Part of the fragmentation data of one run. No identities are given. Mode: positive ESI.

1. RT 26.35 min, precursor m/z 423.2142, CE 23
m/z: 69.401 90.433 121.526 167.466 317.461 333.659
I: 100 82 88 86 98 100

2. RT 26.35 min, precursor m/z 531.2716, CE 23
m/z: 73.997 80.017 216.892 531.272
I: 8 9 9 100

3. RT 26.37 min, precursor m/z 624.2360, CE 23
m/z: 74.018 76.099 122.041 125.088 196.061 202.089 550.901
I: 65 59 68 72 63 100 72

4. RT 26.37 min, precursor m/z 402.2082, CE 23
m/z: 95.078 99.897 103.056 118.881 122.071 156.944 199.891 396.251
I: 94 82 77 75 100 87 91 98

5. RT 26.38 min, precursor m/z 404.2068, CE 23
m/z: 65.487 85.993 90.346 94.700 95.592 99.228 155.162 161.146
I: 94 92 83 100 90 80 79 86

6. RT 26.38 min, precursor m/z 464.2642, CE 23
m/z: 57.025 131.849 136.148 138.834 181.912 228.964 241.112 264.047 285.190 301.057 433.377
I: 53 50 62 50 55 100 54 62 52 55 57

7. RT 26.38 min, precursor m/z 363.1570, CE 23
m/z: 86.086 177.080 233.054 325.805 363.156
I: 8 10 13 9 100

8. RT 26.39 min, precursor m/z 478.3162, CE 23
m/z: 51.586 55.478 58.259 90.913 91.825 93.453 97.307 105.366 113.745 199.756
I: 90 83 82 78 96 82 75 100 80 78

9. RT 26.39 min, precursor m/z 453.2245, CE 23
m/z: 73.954 84.992 158.066 202.089 202.807 453.225
I: 11 10 10 21 11 100

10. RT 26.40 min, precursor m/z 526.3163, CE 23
m/z: 104.011 185.855 290.279 304.072 329.871 336.773
I: 76 100 77 90 76 80

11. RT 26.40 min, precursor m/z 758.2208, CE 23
m/z: 92.988 149.045 167.055 202.089 221.085 225.043 239.095 262.080 281.051 295.103 299.062 301.818 341.018 355.070 359.029 369.122 385.661 415.036 429.088 429.119 489.050 503.108 677.319
I: 5 11 9 8 18 11 25 5 41 10 100 5 8 51 38 5 5 51 68 6 5 58 5

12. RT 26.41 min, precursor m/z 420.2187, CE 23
m/z: 88.052 95.017 101.897 103.001 104.085 126.840 228.970 234.223 239.230
I: 85 92 95 75 77 89 100 86 91

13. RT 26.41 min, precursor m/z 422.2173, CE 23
m/z: 52.898 148.901 190.077 257.140 296.949 306.916
I: 88 100 91 91 88 99

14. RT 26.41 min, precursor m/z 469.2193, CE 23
m/z: 85.962 298.778 403.002 469.221
I: 9 10 11 100

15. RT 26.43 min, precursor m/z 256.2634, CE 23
m/z: 256.263
I: 100

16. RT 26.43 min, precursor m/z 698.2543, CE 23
m/z: 228.969 250.278 257.246 321.676 401.811
I: 100 99 100 100 86

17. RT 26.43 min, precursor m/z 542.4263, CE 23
m/z: 58.982 84.915 89.059 115.148 133.086 191.776 430.741 443.956 542.422
I: 49 37 44 37 100 42 39 38 56

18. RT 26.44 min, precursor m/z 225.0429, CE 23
m/z: 100.112 145.918 181.794 225.043
I: 17 14 14 100

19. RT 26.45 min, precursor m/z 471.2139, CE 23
m/z: 51.009 70.056 105.875 172.909 202.089 228.966 410.309 471.214
I: 3 4 4 4 8 20 4 100

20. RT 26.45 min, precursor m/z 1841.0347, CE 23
m/z: 164.333 164.575 202.089 295.439 388.133 630.884 890.338 928.183 1426.708 1508.083
I: 55 56 100 54 59 54 65 58 75 60

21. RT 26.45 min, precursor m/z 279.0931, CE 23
m/z: 59.810 72.421 86.380 114.491 132.725 147.623 196.826 279.093
I: 4 5 5 6 5 4 4 100

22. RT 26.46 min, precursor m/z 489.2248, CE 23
m/z: 65.907 87.122 148.024 297.682 328.738 489.225
I: 1 1 1 1 2 100

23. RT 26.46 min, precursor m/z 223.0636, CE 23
m/z: 58.896 131.943 202.089 223.063
I: 10 9 22 100

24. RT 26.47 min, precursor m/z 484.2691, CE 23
m/z: 61.960 89.060 165.147 187.004 454.092 484.275
I: 6 8 6 7 6 100

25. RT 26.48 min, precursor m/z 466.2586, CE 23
m/z: 52.209 55.407 61.653 63.316 83.337 99.236 104.198 115.814 132.457 195.640 230.833 306.486 355.652
I: 93 85 78 74 100 88 73 82 81 78 81 75 82

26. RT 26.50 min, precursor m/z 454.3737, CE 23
m/z: 50.899 64.069 113.094 259.885 283.793 300.337 312.751 367.318 369.659
I: 79 92 92 100 89 91 88 93 84

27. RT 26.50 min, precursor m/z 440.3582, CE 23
m/z: 127.832 146.902 159.808 202.078 228.971 246.811 273.222 392.732
I: 15 12 13 100 19 12 15 13

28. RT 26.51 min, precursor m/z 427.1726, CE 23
m/z: 88.979 109.101 180.913 232.828 359.365 427.172
I: 7 7 8 8 9 100

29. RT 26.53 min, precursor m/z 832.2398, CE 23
m/z: 149.045 167.055 202.078 203.082 221.084 239.095 281.052 299.062 341.017 355.070 392.483 415.037 429.090 445.875 609.661 719.018
I: 7 6 43 6 16 10 10 21 8 100 7 13 16 6 6 7

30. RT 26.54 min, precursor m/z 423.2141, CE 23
m/z: 62.093 89.060 102.977 129.126 133.086 143.031 152.996 228.965 240.731 423.214
I: 2 2 1 1 1 1 1 2 1 100

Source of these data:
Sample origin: Homo sapiens
Mass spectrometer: Thermo Orbitrap Exploris 240
Preparation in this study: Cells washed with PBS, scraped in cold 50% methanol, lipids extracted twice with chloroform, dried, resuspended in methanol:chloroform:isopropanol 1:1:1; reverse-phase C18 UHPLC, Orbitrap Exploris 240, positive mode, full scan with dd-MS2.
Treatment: HCMV infection (TB40/E-GFP)
Time: 24 hours post infection
Strain: HFF-hTERT fibroblasts
Material: cultured fibroblast cells
Title: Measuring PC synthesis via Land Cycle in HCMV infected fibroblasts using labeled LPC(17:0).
